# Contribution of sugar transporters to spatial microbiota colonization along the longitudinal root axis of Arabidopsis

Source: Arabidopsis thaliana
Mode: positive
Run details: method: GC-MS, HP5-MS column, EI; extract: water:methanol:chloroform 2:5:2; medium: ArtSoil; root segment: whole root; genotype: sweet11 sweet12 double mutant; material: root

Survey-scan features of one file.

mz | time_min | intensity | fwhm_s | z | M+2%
163.0 | 5.12 | 3.0e4 | 1 | 1 | 13
176.1 | 5.13 | 2.6e4 | 1 | 1 | -
171.1 | 5.14 | 5.0e5 | 1 | 1 | 8
186.1 | 5.14 | 3.4e4 | 1 | 1 | 8
64.0 | 5.14 | 1.6e4 | 1 | - | -
151.0 | 5.16 | 2.0e5 | 1 | 1 | 8
258.0 | 5.16 | 4.6e4 | 1 | 1 | 9
204.1 | 5.16 | 4.3e4 | 1 | 1 | 8
131.0 | 5.16 | 4.2e4 | 2 | - | -
66.0 | 5.16 | 2.8e4 | 2 | - | -
117.0 | 5.27 | 1.8e4 | 2 | - | -
133.0 | 5.27 | 1.6e4 | 2 | - | -
191.0 | 5.28 | 1.7e4 | 2 | 1 | 11
184.0 | 5.34 | 2.8e5 | 1 | 1 | 4
214.0 | 5.34 | 1.3e5 | 1 | 1 | -
229.1 | 5.34 | 5.3e4 | 1 | 1 | -
103.0 | 5.34 | 4.5e4 | 1 | - | -
143.0 | 5.34 | 3.4e4 | 1 | 1 | 6
140.0 | 5.34 | 2.4e4 | 1 | 1 | -
120.1 | 5.34 | 1.9e4 | 1 | 1 | 7
73.1 | 5.37 | 4.5e5 | 3 | 1 | 18
108.0 | 5.37 | 5.0e4 | 1 | 1 | -
89.0 | 5.37 | 4.6e4 | 1 | - | -
88.0 | 5.37 | 3.3e4 | 1 | - | -
80.0 | 5.37 | 2.8e4 | 1 | - | -
81.0 | 5.37 | 1.9e4 | 1 | - | -
157.0 | 5.37 | 1.6e4 | 1 | 1 | -
119.0 | 5.37 | 1.6e4 | 1 | - | -
200.1 | 5.37 | 3.9e5 | 1 | 1 | 5
199.0 | 5.37 | 4.0e4 | 2 | - | -
147.1 | 5.39 | 3.5e5 | 2 | 1 | 8
191.1 | 5.39 | 4.8e4 | 1 | 1 | -
103.0 | 5.39 | 3.3e4 | 2 | - | -
66.0 | 5.39 | 1.9e4 | 2 | - | -
281.0 | 5.40 | 1.0e5 | 1 | 1 | 17
221.1 | 5.40 | 8.0e4 | 1 | 1 | 14
263.1 | 5.40 | 2.0e4 | 1 | 1 | -
71.1 | 5.51 | 3.5e4 | 2 | - | -
85.1 | 5.51 | 2.6e4 | 1 | - | -
117.0 | 5.54 | 1.6e4 | 1 | - | -
113.0 | 5.58 | 3.9e4 | 2 | 1 | 8
281.1 | 5.63 | 3.6e4 | 1 | 1 | 18
85.1 | 5.66 | 1.9e4 | 2 | - | -
89.0 | 5.68 | 1.6e4 | 2 | - | -
104.0 | 5.68 | 1.8e4 | 1 | - | -
71.1 | 5.75 | 4.4e4 | 1 | - | -
70.1 | 5.75 | 1.8e4 | 1 | - | -
102.1 | 5.81 | 2.1e4 | 4 | - | -
131.1 | 5.87 | 5.3e4 | 2 | - | -
152.0 | 5.94 | 1.6e5 | 1 | 1 | 5
166.0 | 5.94 | 2.3e4 | 1 | - | -
167.1 | 5.94 | 2.0e4 | 1 | 1 | 7
207.0 | 5.96 | 1.8e5 | 1 | 1 | 13
295.1 | 5.96 | 5.6e4 | 1 | 1 | 17
71.1 | 6.13 | 5.6e4 | 1 | - | -
85.1 | 6.13 | 4.4e4 | 2 | - | -
70.1 | 6.13 | 1.6e4 | 3 | - | -
207.0 | 6.16 | 7.4e5 | 1 | 1 | 13
73.1 | 6.16 | 2.8e5 | 2 | 1 | -
295.1 | 6.16 | 2.1e5 | 1 | 1 | 18
191.0 | 6.16 | 3.8e4 | 1 | 1 | -
279.1 | 6.16 | 2.6e4 | 1 | 1 | 24
199.0 | 6.18 | 7.0e4 | 1 | 1 | 5
85.1 | 6.20 | 1.5e4 | 1 | - | -
71.1 | 6.20 | 2.3e4 | 1 | - | -
66.1 | 6.22 | 1.9e4 | 2 | - | -
147.1 | 6.22 | 3.1e5 | 2 | 1 | 9
117.1 | 6.22 | 1.8e5 | 1 | 1 | 5
190.1 | 6.22 | 5.5e4 | 1 | - | -
191.1 | 6.22 | 5.0e4 | 1 | - | -
219.1 | 6.22 | 1.8e4 | 1 | 1 | 11
133.0 | 6.22 | 1.7e4 | 2 | - | -
173.1 | 6.32 | 3.4e4 | 1 | 1 | 5
207.0 | 6.38 | 2.1e4 | 2 | 1 | 19
201.1 | 6.63 | 4.6e4 | 1 | 1 | 6
71.1 | 6.63 | 2.8e4 | 1 | - | -
85.1 | 6.63 | 1.9e4 | 1 | - | -
105.0 | 6.66 | 1.8e4 | 2 | - | -
187.1 | 6.67 | 4.3e4 | 1 | 1 | 5
103.1 | 6.67 | 3.1e4 | 2 | 1 | -
116.1 | 6.69 | 2.0e5 | 1 | 1 | 6
102.1 | 6.87 | 4.6e4 | 1 | - | -
87.1 | 6.88 | 1.7e4 | 1 | - | -
169.1 | 6.88 | 3.4e4 | 2 | 1 | -
154.1 | 6.88 | 3.3e4 | 2 | - | -
97.1 | 6.88 | 3.2e4 | 2 | 1 | -
83.1 | 6.88 | 3.0e4 | 1 | 1 | -
281.0 | 6.92 | 3.8e4 | 1 | 1 | 20
154.1 | 6.95 | 3.4e4 | 2 | 1 | -
169.1 | 6.95 | 3.3e4 | 2 | 1 | -
83.1 | 6.95 | 3.2e4 | 2 | - | -
97.1 | 6.95 | 2.9e4 | 2 | 1 | -
84.1 | 7.00 | 7.5e4 | 2 | 1 | -
265.1 | 7.00 | 5.4e4 | 2 | 1 | 7
226.1 | 7.00 | 3.9e4 | 2 | 1 | 5
183.1 | 7.00 | 3.5e4 | 2 | - | -
142.1 | 7.00 | 2.0e4 | 2 | - | -
211.1 | 7.00 | 1.9e4 | 2 | - | -
152.0 | 7.08 | 6.3e4 | 1 | 1 | 5
167.1 | 7.08 | 2.2e4 | 2 | 1 | 5
